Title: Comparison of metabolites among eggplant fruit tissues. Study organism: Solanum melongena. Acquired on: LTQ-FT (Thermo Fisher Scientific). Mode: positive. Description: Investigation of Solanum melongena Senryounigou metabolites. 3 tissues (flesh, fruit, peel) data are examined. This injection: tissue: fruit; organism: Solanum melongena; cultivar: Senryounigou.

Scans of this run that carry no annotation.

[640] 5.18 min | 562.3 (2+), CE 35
400.4 -> 14 / 401.1 -> 9 / 475.1 -> 11 / 476.0 -> 9 / 531.4 -> 8 / 532.1 -> 14 / 533.6 -> 100 / 534.5 -> 42 / 553.6 -> 11 / 856.5 -> 12

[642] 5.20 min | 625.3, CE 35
354.3 -> 3 / 381.3 -> 5 / 395.3 -> 11 / 396.3 -> 6 / 411.3 -> 6 / 413.3 -> 50 / 414.2 -> 8 / 593.3 -> 15 / 607.3 -> 100 / 608.5 -> 42

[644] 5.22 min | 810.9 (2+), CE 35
666.1 -> 15 / 680.1 -> 58 / 681.0 -> 12 / 722.7 -> 12 / 736.7 -> 100 / 737.5 -> 15 / 787.9 -> 13 / 788.6 -> 12 / 1164.6 -> 21 / 1165.5 -> 12

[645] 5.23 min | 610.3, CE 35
195.2 -> 15 / 236.3 -> 9 / 365.2 -> 15 / 368.2 -> 12 / 397.3 -> 99 / 398.2 -> 22 / 436.3 -> 13 / 448.3 -> 100 / 449.4 -> 27 / 577.3 -> 23

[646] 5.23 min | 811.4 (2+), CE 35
666.6 -> 8 / 679.8 -> 31 / 680.6 -> 33 / 722.6 -> 15 / 736.6 -> 100 / 737.6 -> 21 / 788.1 -> 17 / 1164.5 -> 18 / 1165.6 -> 11 / 1221.6 -> 8

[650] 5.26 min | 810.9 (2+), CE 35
666.1 -> 32 / 680.1 -> 88 / 722.6 -> 20 / 736.4 -> 91 / 737.1 -> 100 / 787.9 -> 16 / 788.7 -> 15 / 1065.6 -> 15 / 1164.6 -> 27 / 1165.6 -> 19

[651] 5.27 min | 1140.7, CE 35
1010.4 -> 5 / 1053.7 -> 3 / 1081.6 -> 100 / 1082.6 -> 54 / 1083.6 -> 23 / 1084.7 -> 5 / 1121.6 -> 39 / 1122.6 -> 21 / 1123.7 -> 8

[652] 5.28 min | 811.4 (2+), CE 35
666.1 -> 12 / 680.1 -> 57 / 681.1 -> 12 / 722.7 -> 17 / 736.6 -> 100 / 737.6 -> 19 / 788.1 -> 17 / 793.8 -> 9 / 1164.6 -> 16 / 1165.7 -> 12

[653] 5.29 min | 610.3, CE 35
195.2 -> 15 / 236.2 -> 8 / 365.1 -> 11 / 397.2 -> 100 / 398.3 -> 26 / 436.3 -> 15 / 448.3 -> 94 / 449.3 -> 20 / 577.3 -> 23 / 578.3 -> 9

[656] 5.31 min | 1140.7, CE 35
1010.6 -> 5 / 1053.6 -> 5 / 1081.6 -> 100 / 1082.7 -> 70 / 1083.7 -> 29 / 1084.7 -> 9 / 1121.7 -> 39 / 1122.7 -> 26 / 1123.6 -> 11 / 1124.7 -> 4

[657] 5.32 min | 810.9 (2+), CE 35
665.9 -> 22 / 680.1 -> 81 / 680.9 -> 15 / 722.4 -> 17 / 723.2 -> 17 / 736.4 -> 76 / 737.1 -> 100 / 788.2 -> 27 / 1164.6 -> 33 / 1165.6 -> 27

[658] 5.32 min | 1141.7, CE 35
1010.6 -> 4 / 1081.7 -> 100 / 1082.7 -> 66 / 1083.7 -> 26 / 1084.7 -> 6 / 1121.7 -> 34 / 1122.7 -> 22 / 1123.6 -> 11

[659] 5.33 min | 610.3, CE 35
195.1 -> 14 / 236.2 -> 10 / 365.3 -> 11 / 368.2 -> 10 / 397.2 -> 100 / 398.3 -> 22 / 436.3 -> 13 / 448.3 -> 89 / 449.3 -> 26 / 577.3 -> 26

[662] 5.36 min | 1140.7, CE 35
1010.6 -> 5 / 1053.6 -> 4 / 1081.7 -> 100 / 1082.7 -> 56 / 1083.7 -> 25 / 1084.8 -> 5 / 1111.6 -> 3 / 1121.7 -> 41 / 1122.7 -> 23 / 1123.7 -> 8

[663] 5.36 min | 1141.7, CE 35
1010.7 -> 4 / 1011.7 -> 3 / 1053.6 -> 3 / 1081.7 -> 100 / 1082.7 -> 64 / 1083.6 -> 24 / 1084.6 -> 7 / 1121.7 -> 44 / 1122.6 -> 25 / 1123.6 -> 11

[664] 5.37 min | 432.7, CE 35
386.7 -> 100

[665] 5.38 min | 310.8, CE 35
174.9 -> 62 / 212.8 -> 100 / 282.1 -> 3 / 292.9 -> 4

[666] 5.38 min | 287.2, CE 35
175.0 -> 31 / 187.2 -> 18 / 188.2 -> 48 / 213.0 -> 100 / 215.1 -> 22 / 225.1 -> 35 / 241.1 -> 23 / 246.9 -> 31 / 268.1 -> 18 / 269.3 -> 28

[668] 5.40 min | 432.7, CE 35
386.7 -> 100

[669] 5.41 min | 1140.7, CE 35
1010.5 -> 4 / 1081.6 -> 100 / 1082.7 -> 58 / 1083.6 -> 23 / 1084.7 -> 6 / 1111.6 -> 4 / 1121.7 -> 39 / 1122.7 -> 23 / 1123.7 -> 10

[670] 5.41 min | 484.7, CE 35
213.0 -> 6 / 348.8 -> 100 / 398.9 -> 7

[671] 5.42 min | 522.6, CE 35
232.1 -> 4 / 386.8 -> 100 / 388.8 -> 3

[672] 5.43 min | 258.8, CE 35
212.9 -> 100

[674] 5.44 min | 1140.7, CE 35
1010.7 -> 3 / 1053.9 -> 5 / 1081.6 -> 100 / 1082.6 -> 53 / 1083.6 -> 20 / 1084.8 -> 7 / 1121.7 -> 37 / 1122.7 -> 21 / 1123.7 -> 10

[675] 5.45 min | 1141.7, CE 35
1010.6 -> 5 / 1053.6 -> 3 / 1081.6 -> 100 / 1082.6 -> 58 / 1083.6 -> 27 / 1084.7 -> 7 / 1121.7 -> 37 / 1122.6 -> 23 / 1123.7 -> 11 / 1124.7 -> 3

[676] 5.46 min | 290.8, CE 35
123.0 -> 3 / 206.9 -> 100

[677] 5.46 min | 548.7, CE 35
380.7 -> 27 / 462.8 -> 5 / 464.6 -> 100 / 465.6 -> 4

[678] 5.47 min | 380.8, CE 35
296.8 -> 100 / 310.1 -> 8 / 311.1 -> 21 / 312.0 -> 49 / 313.1 -> 8 / 314.0 -> 4 / 362.1 -> 9

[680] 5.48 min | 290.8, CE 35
206.9 -> 100

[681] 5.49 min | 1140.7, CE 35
1010.5 -> 5 / 1053.7 -> 5 / 1054.6 -> 3 / 1081.6 -> 100 / 1082.6 -> 52 / 1083.7 -> 23 / 1084.8 -> 7 / 1121.6 -> 41 / 1122.6 -> 22 / 1123.6 -> 10
